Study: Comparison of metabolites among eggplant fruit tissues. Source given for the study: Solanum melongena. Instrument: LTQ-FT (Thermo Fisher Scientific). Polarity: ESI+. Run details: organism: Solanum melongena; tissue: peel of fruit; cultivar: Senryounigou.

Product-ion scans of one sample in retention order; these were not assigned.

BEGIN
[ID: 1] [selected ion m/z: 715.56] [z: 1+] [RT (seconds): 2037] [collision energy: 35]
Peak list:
534.45	174
535.55	54
552.04	45
573.46	26
696.44	999
697.41	336
END

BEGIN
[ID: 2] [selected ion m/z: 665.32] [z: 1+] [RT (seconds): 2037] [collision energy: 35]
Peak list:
283.19	24
293.33	120
419.34	76
437.31	249
455.16	999
472.99	439
629.44	41
647.17	48
END

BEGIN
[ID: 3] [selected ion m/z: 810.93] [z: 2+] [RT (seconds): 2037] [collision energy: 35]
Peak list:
308.20	53
439.34	31
456.42	27
538.43	28
626.30	24
658.20	31
665.87	171
666.62	140
671.36	28
679.86	478
680.57	559
681.55	48
714.59	22
722.63	240
723.55	50
727.68	79
728.61	36
736.35	761
737.14	999
779.35	24
787.88	141
788.67	124
793.22	105
794.08	38
994.58	63
995.53	20
1065.62	112
1066.55	50
1136.58	22
1164.63	302
1165.63	194
1166.57	51
1221.57	116
1222.64	88
1223.65	30
END

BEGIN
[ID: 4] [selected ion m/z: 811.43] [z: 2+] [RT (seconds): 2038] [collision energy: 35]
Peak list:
308.35	21
421.38	22
538.40	26
626.37	21
666.12	153
667.17	37
671.75	24
680.05	566
681.14	91
713.89	23
722.43	141
723.14	88
727.73	51
728.45	53
736.66	999
737.58	234
788.15	151
789.14	47
793.54	91
794.67	23
994.54	57
995.54	25
1065.57	92
1066.55	61
1067.61	30
1164.55	163
1165.52	114
1166.60	49
1167.75	21
1221.59	72
1222.67	61
1223.72	32
END

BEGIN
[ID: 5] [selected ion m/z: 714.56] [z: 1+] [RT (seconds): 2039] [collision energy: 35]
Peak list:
516.53	32
534.42	156
552.18	26
573.48	27
696.38	999
END

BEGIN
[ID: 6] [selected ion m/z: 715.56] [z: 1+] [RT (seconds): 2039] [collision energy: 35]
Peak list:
534.39	167
535.37	67
552.02	42
573.55	28
696.39	999
697.45	347
END

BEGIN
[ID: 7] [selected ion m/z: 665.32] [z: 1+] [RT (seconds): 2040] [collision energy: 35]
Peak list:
275.27	28
293.26	144
311.20	21
409.28	30
419.36	73
437.24	245
455.18	999
472.33	35
473.15	516
629.39	35
647.04	74
END

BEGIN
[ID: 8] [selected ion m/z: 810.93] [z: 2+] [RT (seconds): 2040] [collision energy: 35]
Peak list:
308.24	33
439.15	22
666.02	135
666.69	65
671.77	23
679.89	304
680.58	340
681.54	48
722.37	55
723.00	74
723.66	26
727.72	59
736.67	999
737.56	180
788.19	211
789.26	30
793.09	80
793.97	43
994.51	42
995.47	20
1065.47	79
1066.53	56
1164.60	211
1165.61	109
1166.71	39
1221.70	96
1222.70	58
END

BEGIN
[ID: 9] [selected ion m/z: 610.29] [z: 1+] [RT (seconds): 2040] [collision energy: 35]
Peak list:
174.33	24
195.17	132
224.21	33
236.20	78
337.42	25
365.28	115
366.36	40
368.30	94
369.25	22
380.13	20
395.37	24
396.42	57
397.32	999
398.28	241
399.30	39
413.27	20
434.33	22
436.18	119
437.20	33
448.25	952
449.25	264
450.18	37
577.32	249
578.32	79
579.36	23
592.34	27
593.31	23
END

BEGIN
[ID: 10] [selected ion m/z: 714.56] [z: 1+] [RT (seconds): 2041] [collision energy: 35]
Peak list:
516.51	24
534.41	153
573.49	32
696.43	999
END

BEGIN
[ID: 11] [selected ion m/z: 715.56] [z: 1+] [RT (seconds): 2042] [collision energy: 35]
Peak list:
534.40	163
535.45	44
552.26	53
573.57	28
696.40	999
697.38	320
END

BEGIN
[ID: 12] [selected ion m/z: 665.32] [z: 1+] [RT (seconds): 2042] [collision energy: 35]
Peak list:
275.30	36
283.08	28
293.38	87
419.39	64
437.35	184
455.21	999
472.65	94
473.27	379
629.20	38
647.40	53
END

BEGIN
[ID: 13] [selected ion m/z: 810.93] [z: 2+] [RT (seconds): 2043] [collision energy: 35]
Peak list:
290.31	26
308.41	59
421.28	28
439.29	46
456.37	39
538.38	39
666.17	259
667.24	58
671.11	22
680.06	868
681.13	187
722.57	272
723.51	94
727.67	132
728.50	48
736.34	999
736.97	713
737.58	330
780.65	29
787.83	152
788.68	163
793.29	160
794.01	46
994.51	87
995.62	23
1065.62	147
1066.57	86
1067.60	46
1164.61	292
1165.62	167
1166.64	60
1181.73	23
1221.60	163
1222.66	66
1223.55	31
1358.90	23
END

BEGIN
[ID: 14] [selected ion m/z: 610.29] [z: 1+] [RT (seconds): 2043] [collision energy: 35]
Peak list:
174.15	31
195.19	170
236.11	83
348.28	23
365.20	111
366.22	41
368.31	113
381.34	21
395.36	27
396.54	98
397.25	870
398.24	270
399.32	33
413.45	28
434.36	23
436.12	168
437.34	46
448.22	999
449.30	249
450.32	22
577.28	215
578.36	76
591.32	36
592.39	24
593.45	25
END

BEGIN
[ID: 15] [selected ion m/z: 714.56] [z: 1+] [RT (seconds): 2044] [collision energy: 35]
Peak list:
516.57	25
534.35	159
573.52	29
696.39	999
END

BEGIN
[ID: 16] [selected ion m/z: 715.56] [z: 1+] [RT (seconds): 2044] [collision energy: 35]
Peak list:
534.42	150
535.38	60
552.12	39
573.51	29
696.42	999
697.42	348
END

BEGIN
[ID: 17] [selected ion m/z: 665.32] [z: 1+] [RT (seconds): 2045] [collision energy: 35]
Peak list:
275.36	26
283.21	30
293.28	121
419.31	58
437.28	193
455.17	999
473.12	512
629.28	28
647.18	76
END

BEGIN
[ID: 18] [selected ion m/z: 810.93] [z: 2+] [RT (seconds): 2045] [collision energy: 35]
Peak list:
308.15	38
456.27	23
538.46	20
666.11	185
667.00	63
671.20	27
680.10	668
681.07	136
722.70	204
723.47	37
727.41	28
728.11	77
736.61	999
737.44	221
738.17	67
787.85	110
788.63	78
792.84	36
793.63	106
794.57	22
994.52	39
995.47	30
1065.57	95
1066.50	46
1164.52	191
1165.58	134
1166.67	46
1221.62	114
1222.63	69
1223.56	34
END

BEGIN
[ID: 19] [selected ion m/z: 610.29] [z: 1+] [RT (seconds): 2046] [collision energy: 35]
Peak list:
174.18	27
195.12	175
196.17	28
224.21	30
236.19	100
237.35	23
336.33	35
348.18	26
365.42	116
366.41	42
368.24	93
369.34	27
380.32	27
395.35	24
396.37	61
397.33	973
398.33	254
399.38	39
413.37	21
434.30	31
436.26	139
437.26	30
448.32	999
449.30	246
450.35	32
577.31	237
578.33	86
579.41	25
592.36	44
593.34	30
END

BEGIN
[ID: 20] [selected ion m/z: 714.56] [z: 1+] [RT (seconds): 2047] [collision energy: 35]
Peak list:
516.50	30
534.42	174
552.13	23
573.48	35
696.37	999
END

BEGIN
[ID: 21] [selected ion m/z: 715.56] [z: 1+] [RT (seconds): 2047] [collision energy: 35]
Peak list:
534.38	156
535.42	63
552.10	48
573.53	30
696.43	999
697.49	376
END

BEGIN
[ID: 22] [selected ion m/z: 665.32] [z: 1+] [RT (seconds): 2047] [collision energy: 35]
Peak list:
275.38	23
283.19	26
293.25	117
311.33	21
419.34	60
437.33	178
455.23	999
473.20	384
629.10	67
647.09	56
END

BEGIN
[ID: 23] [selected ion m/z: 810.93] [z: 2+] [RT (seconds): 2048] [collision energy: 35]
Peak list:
308.29	49
421.38	42
439.41	31
456.25	44
538.32	28
665.82	159
666.60	175
671.35	43
680.06	999
681.06	269
682.11	37
722.66	246
723.59	44
727.56	48
728.20	67
729.13	28
736.38	904
737.09	979
738.04	88
788.21	311
788.94	57
789.61	25
793.19	123
794.08	64
994.50	76
995.48	56
1065.54	134
1066.55	97
1067.46	26
1164.58	333
1165.56	189
1166.54	61
1221.64	123
1222.68	110
1223.71	24
1358.72	36
END

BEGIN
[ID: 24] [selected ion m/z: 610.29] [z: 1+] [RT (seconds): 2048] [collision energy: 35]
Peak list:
195.17	134
236.11	106
348.35	28
365.26	147
366.28	39
368.35	101
397.21	999
398.32	233
399.46	23
413.38	25
434.26	24
436.32	109
437.36	41
448.32	891
449.33	235
450.36	46
560.37	23
577.37	209
578.40	83
591.23	21
592.37	33
END

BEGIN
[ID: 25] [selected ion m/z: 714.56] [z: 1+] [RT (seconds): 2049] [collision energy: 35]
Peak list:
516.48	25
534.51	151
552.09	25
573.45	29
696.34	999
END

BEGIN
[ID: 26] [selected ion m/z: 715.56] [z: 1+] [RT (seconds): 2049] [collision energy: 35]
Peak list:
534.37	174
535.45	49
552.16	41
573.46	34
696.42	999
697.43	389
END

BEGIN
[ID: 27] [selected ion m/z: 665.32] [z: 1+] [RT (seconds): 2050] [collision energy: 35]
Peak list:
275.28	42
283.33	34
293.31	118
311.11	39
393.30	25
419.30	45
437.25	280
454.66	111
455.29	999
473.09	481
629.23	46
646.75	51
647.39	81
END

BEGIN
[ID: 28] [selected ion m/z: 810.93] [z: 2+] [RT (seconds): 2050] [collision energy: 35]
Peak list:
308.21	25
456.33	33
538.40	31
666.04	181
667.03	56
680.06	624
681.04	117
722.65	244
723.57	42
727.68	61
728.40	44
736.63	999
737.66	223
788.18	190
789.02	38
793.11	79
794.08	48
994.53	73
995.66	29
1065.54	96
1066.65	49
1164.64	233
1165.59	127
1166.67	41
1221.63	105
1222.63	54
1223.69	26
END

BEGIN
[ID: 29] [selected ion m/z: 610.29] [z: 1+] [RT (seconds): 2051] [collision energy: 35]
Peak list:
174.21	30
195.09	157
224.20	29
236.25	75
365.27	142
366.39	45
368.28	91
369.38	25
395.35	31
396.43	73
397.30	935
398.33	263
399.34	27
404.28	20
413.27	21
434.21	25
436.21	131
448.27	999
449.30	236
450.25	37
577.35	254
578.32	57
591.23	26
592.31	26
593.27	31
END

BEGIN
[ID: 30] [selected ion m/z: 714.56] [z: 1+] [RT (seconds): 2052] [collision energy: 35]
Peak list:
534.43	167
552.11	29
573.50	32
696.38	999
END
